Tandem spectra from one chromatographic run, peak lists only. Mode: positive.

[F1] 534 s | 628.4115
628.410	999
177.112	9
133.087	8
89.061	8
624.876	7
625.396	7

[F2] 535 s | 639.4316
606.396	999
606.895	615
607.399	259
635.900	246
311.294	210
283.263	200
636.407	189
637.402	181
637.438	176
133.087	121
607.907	114
89.059	107
639.427	104
636.904	78
284.268	72
177.112	70
137.053	57
85.104	56
421.235	54
422.250	53
312.294	52
333.174	51
179.065	51
427.303	51
359.214	49
519.364	49
573.383	44

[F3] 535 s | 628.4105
628.409	999
625.404	13
89.062	9
133.085	8
625.038	7
626.419	7
177.111	6
166.090	6
83.086	5
624.876	5

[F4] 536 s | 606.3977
606.396	999
603.443	59
604.445	24
133.085	9

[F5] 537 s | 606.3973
606.397	999
603.442	60
604.451	26
603.386	23
89.060	12
140.068	9
535.335	6
133.085	6
144.075	5
221.145	5

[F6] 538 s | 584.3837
584.383	999
581.400	24
89.061	10
133.086	10
177.113	9
582.373	8
582.410	8
535.339	5
558.023	5

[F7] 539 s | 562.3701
562.370	999
559.418	53
282.277	31
560.422	19
310.308	17
89.060	10
133.087	9
177.112	9
560.362	7
327.334	7
299.305	7

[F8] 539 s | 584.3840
584.383	999
581.398	31
582.409	16
144.077	10
177.107	8
89.060	8
111.075	7
558.012	6
237.107	5

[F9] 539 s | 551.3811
549.377	999
548.355	639
298.349	191
549.302	172
177.115	151
333.198	151
123.042	150
133.083	129
477.242	122
331.217	119
495.253	115
209.078	112
449.248	106
207.097	105
313.207	102
548.858	100
197.077	93
464.252	92
89.064	89
179.067	82
518.348	82
237.105	81
295.192	81
496.262	81
255.118	80
321.123	78

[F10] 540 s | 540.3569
540.357	999
355.070	24
537.333	15
223.066	12
225.041	12
89.061	11
285.010	11
357.066	8
121.102	8
299.062	7
195.099	7
538.374	7
177.112	7
538.335	6
289.161	6
153.088	6
181.082	6
144.078	5
135.118	5
421.237	5
166.093	5

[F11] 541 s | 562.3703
562.370	999
560.133	70
559.132	70
559.419	46
310.311	33
282.281	31
560.420	25
133.088	15
299.306	13
560.365	11
89.061	9
281.292	9
309.326	9
177.111	8
327.336	6
560.306	6
283.274	5

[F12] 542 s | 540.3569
540.357	999
355.072	29
537.377	21
223.065	19
225.046	16
285.010	14
73.048	12
133.086	12
266.998	12
538.377	11
149.097	11
80.948	10
282.280	10
300.065	10
299.061	10
123.082	9
311.300	9
166.091	9
286.015	9
537.299	9
237.108	9
97.102	8
200.948	8
356.074	8
109.101	8
147.079	7
301.059	7
281.047	7

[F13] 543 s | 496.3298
496.328	999
493.344	38
494.567	24
181.087	18
133.088	17
494.370	17
209.078	13

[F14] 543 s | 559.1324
559.131	999
557.375	92
225.063	58
261.148	57
137.098	54
233.115	50
557.012	47
499.336	40
171.098	40
357.065	39
421.297	39
123.040	38
333.196	36
311.220	36

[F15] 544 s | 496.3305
496.331	999
493.348	38
494.570	37
158.967	28
181.081	26
89.059	21
133.088	20
102.071	19
293.172	19
237.108	17
493.202	17
457.331	17
95.085	16
80.949	16

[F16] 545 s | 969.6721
969.673	999
967.626	48
587.545	48
966.618	26
327.225	26
966.536	25
966.698	24
965.651	23
227.127	22

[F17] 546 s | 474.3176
474.316	999
349.269	148
471.365	114
472.357	86
181.084	64
195.099	46

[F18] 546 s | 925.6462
925.645	999
923.606	53
923.547	43
921.587	26
922.473	24
333.078	21
921.995	19

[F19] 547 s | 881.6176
881.619	999
879.568	45
879.528	38
878.587	26
877.555	15
551.391	15
301.122	14
425.217	13

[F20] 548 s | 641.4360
641.435	999
283.262	75
311.296	62
639.432	52
638.445	29
638.389	28
181.081	22
323.146	19
140.068	18
638.607	17
312.296	16
639.614	15
351.178	15
237.106	11
277.105	11
581.342	11
123.041	11
345.195	11

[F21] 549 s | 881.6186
881.617	999
879.564	142
878.580	98
877.613	49
404.267	46
572.370	43

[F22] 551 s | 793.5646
793.564	999
790.563	329
791.523	202
791.566	175
789.558	74
227.123	42

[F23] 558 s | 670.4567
670.457	999
667.455	74
311.299	62
312.298	40
357.270	23
668.434	22
667.406	21
667.519	20
159.117	18
193.082	16
295.233	15
668.493	15
355.276	14
175.113	14
213.096	14

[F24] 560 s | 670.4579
670.457	999
311.292	60
668.609	28
283.262	22
312.300	20
668.449	19
667.461	19
211.096	16
99.046	15
225.109	15
153.088	14
667.652	12
197.078	12
147.115	11
165.094	10

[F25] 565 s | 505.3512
505.351	999
503.339	110
225.109	57
211.089	42
119.087	39
502.364	39
123.042	38
83.086	38

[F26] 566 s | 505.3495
505.351	999
503.319	97
503.403	34
237.109	32
131.087	30
184.891	30
242.848	24

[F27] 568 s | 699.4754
699.479	999
697.464	154
387.247	91
401.232	86
306.280	74
249.110	59
664.948	51
131.071	46
267.121	46
696.426	46
399.211	45

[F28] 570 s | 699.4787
699.475	999
387.250	71
311.289	50
697.458	49
306.283	43
697.514	33
696.482	32
401.229	28
279.154	24
184.072	22
255.154	20
665.446	19
664.438	18

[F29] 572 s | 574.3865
574.389	999
571.420	115
197.079	69
123.042	55
571.358	54
177.093	42
387.243	41
572.429	40
572.388	39
223.095	35
137.056	35

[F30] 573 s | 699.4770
699.477	999
697.455	25
401.234	22
306.275	15
696.475	14
237.108	12
311.301	12
137.059	11
337.103	10
465.242	10
329.245	10
293.135	9
197.081	8
307.280	8

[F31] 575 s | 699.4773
699.476	999
697.453	30
401.230	27
311.296	18
696.459	17
195.100	12
251.121	10
283.134	9

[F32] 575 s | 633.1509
633.151	999
631.432	59
357.067	39
356.069	36
358.067	28
299.059	26
223.060	25
181.082	21
301.061	20
283.053	20
630.413	19
179.065	18
184.891	17
137.057	15
629.456	15
281.053	15
123.042	14
285.009	14
287.006	13
373.106	13
329.238	13
224.066	12
227.036	12
361.028	12
151.148	12
355.068	10

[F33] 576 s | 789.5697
789.565	999
787.524	131
786.549	47
549.375	44
415.280	37
125.095	35
786.169	34
459.215	34
181.092	33

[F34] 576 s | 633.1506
633.149	999
631.434	66
357.071	48
311.300	42
358.066	38
355.073	31
356.069	31
223.065	26
301.064	23
361.031	23
181.085	23
225.056	21
281.134	19
630.455	19
224.066	18
287.008	18
123.041	17
300.062	17
73.049	16
631.527	16
285.015	16
179.066	15
319.224	15
449.328	15
349.159	15
598.393	15
209.037	14
268.992	14

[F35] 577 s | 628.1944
355.071	999
223.064	474
285.012	381
356.070	380
299.062	371
357.069	231
225.045	222
266.999	211
300.062	200
371.101	168
359.027	167
224.064	135
281.050	122
181.084	110
625.035	107
287.008	103
167.058	94
429.087	93
286.009	86
149.045	80
342.021	79
625.424	79
73.046	78
251.129	73
341.018	72
373.100	68
80.947	65
193.088	61

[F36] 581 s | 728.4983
728.495	999
184.891	29
725.483	27
123.086	23
125.097	23

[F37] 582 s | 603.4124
603.409	999
601.430	88

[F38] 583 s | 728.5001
728.499	999
184.887	34
725.483	22
724.970	19
726.172	18
726.776	14
685.428	14
81.069	13
181.086	12

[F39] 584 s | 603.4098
603.409	999
601.434	42
601.398	37
601.479	32
281.107	29
600.420	25
543.404	23
184.887	22
533.375	21

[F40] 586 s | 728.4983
728.498	999
685.439	12
447.285	10
726.523	10
587.542	9
726.160	8
184.889	7
726.810	7

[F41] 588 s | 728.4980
728.497	999
447.292	16
726.475	11
685.447	11
725.473	11
184.887	10
117.089	10
726.160	9
337.104	9
221.115	8
332.222	8
197.081	7
299.258	7

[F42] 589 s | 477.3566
477.356	999
362.197	327
306.134	232
184.887	130
418.265	107
305.131	106
361.195	101
475.342	100
249.065	73
181.085	54
123.042	54
475.283	52
307.116	46

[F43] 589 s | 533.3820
495.302	999
361.193	170
496.301	168
533.381	129
531.386	73
417.257	50
249.112	38
531.438	35

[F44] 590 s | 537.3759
495.301	999
496.301	327
537.375	174
282.278	93
497.310	67
184.889	64
535.400	53
225.110	41

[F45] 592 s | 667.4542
667.454	999
311.296	342
664.468	88
623.471	86
465.342	80
665.459	67
355.267	56
283.259	51
466.344	51
225.108	51
624.475	49
313.272	43
333.198	37
312.296	36
197.079	34
279.232	33
184.888	32

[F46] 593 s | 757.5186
757.517	999
184.888	48
755.503	35
237.108	23
695.578	22

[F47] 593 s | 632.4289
632.433	999
629.412	114
629.471	77
477.354	73
181.086	51
427.357	50
428.359	48
184.889	47
123.042	42
255.152	42
463.346	36

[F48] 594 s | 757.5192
757.518	999
447.296	19
499.257	12
117.092	11
591.411	11
754.558	10
755.585	10

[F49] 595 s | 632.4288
632.430	999
427.356	114
629.469	39
630.422	33
184.887	32
629.426	24
477.357	23
359.222	19
193.086	17
572.468	16
630.484	16

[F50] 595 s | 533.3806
533.381	999
531.378	121
282.281	62
184.888	61
531.432	61
249.113	56
123.039	35
417.256	32
531.308	31
198.860	30

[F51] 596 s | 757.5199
757.520	999
446.721	9
755.546	8
476.267	8
175.132	8
754.496	7
738.155	6
254.825	6
284.813	6

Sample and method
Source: Homo sapiens
Instrument: maXis
Preparation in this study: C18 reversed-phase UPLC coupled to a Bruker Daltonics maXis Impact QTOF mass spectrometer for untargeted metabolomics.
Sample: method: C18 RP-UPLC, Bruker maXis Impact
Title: ONR Fecal match - ONR Plasma match
Repository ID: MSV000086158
